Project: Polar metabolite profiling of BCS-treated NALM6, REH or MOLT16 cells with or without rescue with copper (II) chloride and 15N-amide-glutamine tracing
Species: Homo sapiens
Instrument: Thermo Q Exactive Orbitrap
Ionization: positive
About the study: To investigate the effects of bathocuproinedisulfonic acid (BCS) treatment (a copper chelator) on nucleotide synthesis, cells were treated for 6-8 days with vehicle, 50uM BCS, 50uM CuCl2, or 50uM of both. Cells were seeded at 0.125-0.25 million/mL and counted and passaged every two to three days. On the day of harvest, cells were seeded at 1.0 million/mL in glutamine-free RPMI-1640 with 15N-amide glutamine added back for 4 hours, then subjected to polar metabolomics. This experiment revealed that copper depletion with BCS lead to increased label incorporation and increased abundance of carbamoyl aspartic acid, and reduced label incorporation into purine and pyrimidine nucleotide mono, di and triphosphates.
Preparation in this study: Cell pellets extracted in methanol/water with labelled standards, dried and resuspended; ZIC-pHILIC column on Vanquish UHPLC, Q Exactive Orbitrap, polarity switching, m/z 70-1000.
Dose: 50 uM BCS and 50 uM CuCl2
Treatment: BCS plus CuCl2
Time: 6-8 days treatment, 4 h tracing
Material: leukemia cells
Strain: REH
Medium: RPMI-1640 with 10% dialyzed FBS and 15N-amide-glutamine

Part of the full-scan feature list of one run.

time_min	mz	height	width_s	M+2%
9.47	242.065	1.6e5	12	-
9.50	86.060	9.4e5	13	-
9.50	185.056	8.0e5	16	-
9.50	316.063	7.4e5	10	-
9.50	172.061	6.7e5	16	-
9.50	391.097	6.5e5	17	-
9.50	361.084	6.1e5	10	-
9.50	213.048	4.9e5	10	-
9.50	249.071	4.2e5	10	-
9.50	195.077	3.2e5	20	-
9.50	139.050	3.2e5	25	-
9.50	344.057	2.8e5	17	-
9.50	285.069	2.7e5	12	-
9.50	134.045	2.7e5	7	-
9.50	229.081	2.4e5	28	-
9.50	349.086	2.3e5	23	-
9.50	305.048	1.6e5	7	-
9.50	393.113	1.4e5	10	-
9.52	181.097	3.6e5	29	-
9.52	202.071	2.4e5	32	-
9.54	252.107	7.6e5	12	-
9.54	148.013	6.7e5	13	-
9.54	265.111	5.9e5	38	-
9.54	507.113	5.3e5	6	-
9.54	232.092	5.1e5	17	-
9.54	148.110	4.6e5	15	-
9.54	281.061	3.5e5	33	-
9.54	369.052	3.1e5	13	-
9.54	332.077	3.0e5	17	-
9.54	371.040	2.8e5	12	-
9.57	241.082	3.8e5	17	-
9.57	89.055	2.4e5	16	-
9.57	130.090	2.3e5	13	-
9.57	80.050	2.0e5	10	-
9.57	120.044	2.0e5	6	-
9.57	98.984	1.8e5	6	-
9.57	79.043	1.7e5	15	-
9.57	85.052	1.2e5	19	-
9.57	160.133	1.2e5	12	-
9.59	338.118	8.9e5	12	-
9.59	368.089	3.7e5	10	-
9.59	146.165	2.5e5	44	-
9.59	122.071	1.8e5	20	-
9.62	76.039	6.9e5	15	-
9.62	85.028	4.8e5	12	-
9.62	86.096	3.3e5	7	-
9.62	130.012	3.0e5	7	-
9.62	317.082	2.7e5	9	-
9.62	130.058	1.8e5	17	-
9.62	145.050	1.7e5	19	-
9.62	410.072	1.6e5	15	-
9.62	377.165	1.5e5	42	-
9.64	130.046	8.9e5	10	-
9.64	98.984	5.7e5	7	-
9.64	184.138	5.0e5	13	-
9.64	516.153	4.8e5	13	-
9.64	184.060	4.1e5	15	-
9.64	198.051	3.8e5	13	-
9.64	421.334	2.5e5	15	-
9.64	380.166	2.4e5	9	-
9.64	460.203	2.2e5	15	-
9.64	270.102	2.0e5	12	-
9.64	389.119	1.9e5	15	-
9.64	242.126	1.8e5	16	-
9.64	103.052	1.8e5	9	-
9.64	250.104	1.7e5	29	-
9.64	192.025	1.7e5	9	-
9.64	107.066	1.6e5	12	-
9.64	307.112	1.6e5	15	-
9.64	170.118	1.5e5	45	-
9.64	97.028	1.4e5	13	-
9.64	100.039	1.1e5	23	-
9.67	110.071	2.7e5	23	-
9.67	238.045	2.6e5	9	-
9.67	399.129	2.4e5	6	-
9.67	131.057	2.2e5	38	-
9.67	229.199	1.2e5	33	-
9.69	110.057	9.6e5	15	-
9.69	148.108	6.5e5	16	-
9.69	538.136	4.8e5	13	-
9.69	96.044	4.7e5	20	-
9.69	86.096	4.3e5	10	-
9.69	222.029	3.8e5	15	-
9.69	604.061	3.7e5	12	-
9.69	156.042	3.7e5	15	-
9.69	153.071	2.7e5	15	-
9.69	166.026	2.6e5	10	-
9.69	124.087	2.1e5	90	-
9.69	309.226	1.9e5	33	-
9.69	538.046	1.8e5	15	-
9.69	245.194	1.3e5	32	-
9.71	126.055	2.5e5	36	-
9.71	446.067	2.3e5	13	-
9.71	264.047	2.1e5	20	-
9.71	71.073	1.9e5	16	-
9.71	395.159	1.3e5	9	-
9.74	184.007	5.1e5	17	-
9.74	237.108	5.0e5	19	-
9.74	340.026	2.2e5	17	-
9.74	363.114	1.8e5	17	-
9.74	184.108	1.6e5	6	-
9.74	660.145	1.4e5	20	-
9.74	376.134	1.3e5	10	-
9.76	270.053	1.9e5	15	-
9.79	280.102	6.7e5	13	-
9.79	710.114	6.3e5	9	-
9.79	345.104	3.8e5	15	-
9.79	173.202	2.2e5	218	-
9.79	405.197	2.2e5	9	-
9.79	300.090	2.0e5	15	-
9.79	199.144	1.6e5	44	-
9.79	155.082	1.5e5	48	-
9.79	114.055	1.2e5	17	-
9.79	281.139	1.1e5	10	-
9.81	88.039	7.6e5	13	-
9.81	181.090	4.9e5	20	-
9.81	176.056	4.4e5	19	-
9.81	368.081	3.2e5	9	-
9.81	262.091	3.1e5	26	-
9.81	159.077	2.6e5	13	-
9.81	691.134	2.6e5	12	-
9.81	584.145	2.4e5	23	-
9.81	285.118	1.5e5	9	-
9.81	198.186	1.4e5	117	-
9.81	156.066	9.7e4	9	-
9.84	136.061	7.5e5	13	-
9.84	116.034	3.7e5	13	-
9.84	837.141	3.1e5	12	-
9.84	92.046	2.1e5	12	-
9.84	476.114	1.4e5	17	-
9.84	76.459	1.1e5	7	-
9.84	275.076	9.9e4	10	-
9.84	184.051	8.9e4	7	-
9.86	327.007	1.7e5	36	-
9.86	428.092	1.5e5	13	-
9.86	150.027	1.4e5	31	-
9.86	716.153	1.4e5	10	-
9.86	174.076	1.3e5	32	-
9.86	267.118	8.3e4	7	-
9.88	376.025	4.2e5	13	-
9.88	197.092	4.0e5	36	-
9.88	543.027	3.0e5	19	-
9.88	311.050	2.7e5	16	-
9.88	530.055	2.5e5	16	-
9.88	227.066	1.5e5	33	-
9.88	258.053	7.9e4	9	-
9.91	376.097	7.8e5	17	-
9.91	336.139	3.1e5	16	-
9.91	272.999	2.4e5	16	-
9.91	126.266	2.1e5	13	-
9.91	560.077	2.0e5	10	-
9.91	245.065	1.9e5	19	-
9.91	941.147	1.3e5	10	-
9.93	421.108	2.8e5	28	-
9.93	177.033	1.9e5	16	-
9.93	309.078	1.9e5	10	-
9.93	158.165	1.6e5	35	-
9.93	677.077	1.4e5	10	-
9.93	407.080	1.0e5	19	-
9.96	981.139	9.3e5	13	19
9.96	140.011	6.4e5	13	-
9.96	437.091	5.5e5	19	-
9.96	454.118	5.4e5	16	-
9.96	279.081	3.3e5	15	-
9.96	315.079	3.1e5	12	-
9.96	234.097	2.1e5	48	-
9.96	475.094	2.1e5	23	-
9.96	190.048	2.1e5	16	-
9.96	984.140	1.9e5	10	-
9.96	163.133	1.9e5	38	-
9.96	243.060	1.5e5	12	-
9.96	563.119	1.4e5	10	-
9.96	123.100	1.3e5	33	-
9.96	302.243	1.3e5	10	-
9.96	214.119	1.3e5	29	-
9.96	175.090	1.1e5	12	-
9.96	328.123	9.0e4	16	-
9.98	195.003	7.0e5	13	-
9.98	649.092	6.3e5	13	-
9.98	505.101	5.5e5	16	-
9.98	72.044	2.5e5	19	-
9.98	154.050	2.3e5	50	-
9.98	340.987	1.9e5	16	-
9.98	398.081	1.4e5	10	-
9.98	271.103	1.3e5	15	-
9.98	345.033	1.1e5	9	-
10.01	397.068	6.1e5	17	-
10.01	216.087	5.7e5	17	-
10.01	198.076	3.6e5	17	-
10.01	413.064	3.2e5	17	-
10.01	431.074	2.9e5	16	-
10.01	201.087	2.0e5	17	-
10.01	441.059	1.8e5	20	-
10.01	188.103	1.7e5	23	-
10.01	680.474	1.6e5	76	-
10.01	200.184	1.4e5	26	-
10.01	433.329	1.4e5	26	-
10.01	194.118	1.3e5	17	-
10.01	490.112	1.1e5	9	-
10.01	414.095	8.7e4	12	-
10.03	499.063	8.6e5	19	-
10.03	214.071	7.9e5	23	-
10.03	180.066	6.3e5	17	-
10.03	489.115	4.3e5	9	-
10.03	350.088	2.7e5	15	-
10.03	277.054	2.3e5	13	-
10.03	494.125	2.3e5	35	-
10.03	136.112	2.1e5	113	-
10.03	461.064	1.8e5	29	-
10.03	382.144	1.8e5	23	-
10.03	172.072	1.7e5	32	-
10.03	146.981	1.6e5	66	-
10.03	256.105	1.4e5	7	-
10.03	81.045	1.4e5	25	-
10.03	293.088	1.1e5	12	-
10.05	158.154	8.2e5	110	-
10.05	292.113	5.9e5	38	-
10.05	321.044	4.2e5	15	-
10.05	341.062	3.9e5	13	-
10.05	953.147	3.1e5	12	-
10.05	351.042	1.8e5	23	-
10.05	150.055	1.1e5	25	-
10.05	287.158	1.0e5	10	-
10.08	270.044	1.6e5	17	-
10.08	88.022	1.3e5	32	-
10.08	380.166	1.3e5	10	-
10.08	642.142	1.3e5	9	-
10.08	194.085	1.2e5	23	-
10.08	110.071	1.1e5	9	-
10.08	178.123	1.0e5	15	-
10.10	460.073	9.2e5	35	-
10.10	72.044	6.1e5	9	-
10.10	602.156	4.4e5	20	-
10.10	277.149	3.5e5	13	-
10.10	379.058	1.9e5	29	-
10.10	276.195	1.7e5	29	-
10.10	374.118	1.4e5	9	-
10.10	143.034	1.3e5	7	-
10.10	202.180	1.3e5	19	-
10.10	130.159	1.2e5	39	-
10.13	273.118	4.7e5	15	-
10.13	74.024	4.7e5	10	-
10.13	259.092	3.2e5	26	-
10.13	166.087	3.0e5	12	-
10.13	359.107	1.5e5	41	-
10.13	128.071	9.5e4	10	-
10.15	166.059	4.9e5	17	-
10.15	321.053	4.4e5	15	-
10.15	391.133	2.5e5	39	-
10.15	339.120	1.7e5	31	-
10.15	304.084	1.1e5	6	-
10.15	178.050	9.3e4	9	-
10.17	72.044	8.7e5	6	-
10.17	302.086	6.2e5	15	-
10.17	774.144	3.8e5	10	-
10.17	444.379	1.8e5	214	-
10.17	773.146	1.6e5	6	-
10.17	190.108	1.3e5	13	-
10.17	481.052	1.2e5	15	-
10.17	424.108	1.0e5	17	-
10.20	177.087	6.4e5	29	-
10.20	305.097	5.5e5	38	-
10.20	74.024	5.2e5	6	-
10.20	139.052	3.9e5	12	-
10.20	406.005	2.7e5	10	-
10.20	189.087	1.8e5	16	-
10.20	292.102	1.4e5	29	-
10.20	251.185	1.4e5	51	-
10.20	150.128	1.4e5	35	-
10.20	315.173	1.3e5	17	-
10.20	306.128	1.2e5	33	-
10.20	423.032	1.2e5	10	-
10.20	181.061	1.2e5	13	-
10.20	73.028	1.1e5	9	-
10.22	215.102	4.9e5	23	-
10.22	276.118	3.7e5	17	-
10.22	626.109	3.6e5	12	-
10.22	625.111	2.1e5	10	-
10.22	103.039	2.0e5	20	-
10.22	228.050	1.7e5	34	-
10.22	335.057	1.6e5	9	-
10.22	145.063	1.4e5	13	-
10.22	317.096	1.3e5	9	-
10.25	429.058	7.0e5	19	-
10.25	631.065	5.2e5	13	-
10.25	341.096	3.0e5	15	-
10.25	192.087	2.6e5	31	-
10.25	128.144	1.2e5	22	-
10.27	205.083	8.5e5	20	-
10.27	138.055	6.5e5	20	-
10.27	166.083	3.8e5	22	-
10.27	310.112	3.6e5	35	-
10.27	277.115	3.5e5	13	-
10.27	487.140	3.3e5	19	-
10.27	630.067	2.8e5	19	-
10.27	489.084	1.7e5	23	-
10.27	652.051	1.5e5	28	-
10.27	253.066	1.3e5	22	-
10.27	170.045	1.3e5	28	-
10.27	172.141	1.3e5	17	-
10.27	352.098	1.1e5	12	-
10.30	239.066	7.2e5	36	-
10.30	248.076	4.7e5	34	-
10.30	449.103	4.7e5	20	-
10.30	323.107	4.6e5	19	-
10.30	384.093	4.4e5	16	-
10.30	166.126	4.3e5	10	-
10.30	187.073	4.2e5	17	-
10.30	74.024	4.1e5	12	-
10.30	385.069	3.9e5	15	-
10.30	447.070	3.5e5	20	-
10.30	254.086	3.3e5	22	-
10.30	131.118	3.0e5	26	-
10.30	148.056	2.2e5	12	-
10.30	427.086	2.2e5	16	-
10.30	230.113	2.2e5	56	-
10.30	200.056	2.1e5	31	-
10.30	406.096	2.0e5	23	-
10.30	142.050	1.9e5	32	-
10.30	256.030	1.7e5	19	-
10.30	383.095	1.7e5	7	-
10.30	113.023	1.6e5	26	-
10.30	143.045	1.4e5	35	-
10.30	392.117	1.3e5	13	-
10.30	407.128	1.2e5	13	-
10.30	256.263	1.2e5	23	-
10.32	356.128	8.0e5	12	-
10.32	360.112	4.4e5	22	-
10.32	431.092	4.4e5	19	-
10.32	242.066	3.6e5	17	-
10.32	215.067	3.3e5	20	-
10.32	185.056	3.3e5	26	-
10.32	274.055	3.0e5	23	-
10.32	433.107	3.0e5	28	-
10.32	295.084	2.5e5	20	-
10.32	323.079	2.3e5	22	-
10.32	757.082	2.3e5	13	-
10.32	231.061	2.2e5	17	-
10.32	426.123	2.0e5	41	-
10.32	258.079	2.0e5	20	-
10.32	144.029	1.8e5	32	-
10.32	232.100	1.8e5	19	-
10.32	213.160	1.7e5	193	-
10.32	721.503	1.6e5	112	-
10.32	100.039	1.6e5	15	-
10.32	452.103	1.5e5	35	-
10.32	129.066	1.2e5	45	-
10.34	156.029	7.6e5	17	-
10.34	128.034	6.8e5	25	-
10.34	173.056	6.3e5	22	-
10.34	351.102	6.2e5	23	-
10.34	112.039	5.4e5	37	-
10.34	258.060	5.0e5	20	-
10.34	259.055	4.1e5	22	-
10.34	402.086	4.1e5	15	-
10.34	215.016	3.7e5	15	-
10.34	287.086	3.6e5	16	-
10.34	195.077	3.4e5	16	-
10.34	132.029	3.3e5	15	-
10.34	366.083	3.2e5	22	-
10.34	463.119	3.0e5	16	-
10.34	251.087	2.7e5	26	-
10.34	416.082	2.4e5	22	-
10.34	255.008	2.4e5	20	-
10.34	216.050	2.2e5	16	-
10.34	215.055	2.1e5	28	-
10.34	419.092	1.9e5	19	-
10.34	153.066	1.9e5	55	-
10.34	211.045	1.9e5	7	-
10.34	345.055	1.8e5	29	-
10.34	167.045	1.7e5	31	-
10.34	137.071	1.7e5	66	-
10.34	444.043	1.6e5	9	-
10.34	378.102	1.6e5	67	-
10.34	393.113	1.5e5	22	-
10.34	342.101	1.4e5	47	-
10.34	343.075	1.3e5	12	-
10.34	172.024	1.3e5	23	-
10.34	358.086	1.3e5	15	-
10.37	228.071	9.0e5	12	-
10.37	428.082	8.4e5	15	-
10.37	203.067	7.9e5	26	-
10.37	131.034	7.8e5	20	-
10.37	365.067	6.0e5	16	-
10.37	344.057	5.8e5	17	-
10.37	157.013	5.0e5	12	-
10.37	235.092	4.8e5	16	-
10.37	301.065	4.4e5	16	-
10.37	446.092	4.3e5	16	-
10.37	309.092	3.8e5	17	-
10.37	433.038	3.6e5	13	-
10.37	365.117	3.6e5	20	-
10.37	177.066	3.4e5	15	-
10.37	235.056	3.3e5	26	-
10.37	129.018	3.2e5	16	-
10.37	289.066	2.9e5	16	-
10.37	218.066	2.7e5	31	-
10.37	577.089	2.4e5	13	-
10.37	335.107	2.1e5	39	-
10.37	469.129	2.1e5	17	-
